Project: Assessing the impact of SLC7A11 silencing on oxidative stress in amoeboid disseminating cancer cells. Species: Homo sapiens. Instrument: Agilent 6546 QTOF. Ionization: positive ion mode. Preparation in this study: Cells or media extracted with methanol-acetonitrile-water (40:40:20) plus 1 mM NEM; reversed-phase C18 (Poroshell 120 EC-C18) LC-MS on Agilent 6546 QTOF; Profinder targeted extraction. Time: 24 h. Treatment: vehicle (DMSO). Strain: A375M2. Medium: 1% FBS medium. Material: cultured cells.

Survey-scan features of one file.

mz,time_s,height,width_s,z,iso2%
538.362,7,5.4e3,4,-,-
413.263,9,3.5e4,4,1,-
927.665,9,3.3e4,4,1,24
350.890,10,1.3e4,3,-,-
220.933,10,9.0e3,3,-,-
101.106,10,7.9e3,5,-,-
569.309,10,6.9e3,5,-,-
104.106,10,6.7e3,6,-,-
574.457,11,1.9e4,5,1,-
556.367,11,1.0e4,4,-,-
271.210,11,6.0e3,5,-,-
556.384,11,5.8e3,9,-,-
453.315,11,5.6e3,4,-,-
344.873,12,3.2e4,5,-,-
339.371,12,2.0e4,5,1,-
214.926,12,1.7e4,14,-,-
474.830,12,1.6e4,5,-,-
328.895,12,1.2e4,5,-,-
458.852,12,1.1e4,5,-,-
599.360,12,8.4e3,7,1,-
182.961,12,7.5e3,9,-,-
125.985,12,5.5e3,9,-,-
604.786,12,5.5e3,4,-,-
110.008,13,2.3e4,10,1,14
143.996,13,2.2e4,10,-,-
128.018,13,1.7e4,7,-,-
162.972,13,1.3e4,6,-,-
126.966,13,8.4e3,9,-,-
218.908,13,7.8e3,6,-,-
232.888,13,7.8e3,5,-,-
170.927,13,7.7e3,6,-,-
100.956,13,7.5e3,9,-,-
385.169,13,7.0e3,11,-,-
215.919,13,6.4e3,6,-,-
186.006,14,1.3e4,19,-,-
140.001,19,1.6e4,22,-,-
160.180,22,2.0e4,19,-,-
555.393,22,6.6e3,6,-,-
174.877,24,1.1e4,24,-,-
124.086,25,9.5e3,24,-,-
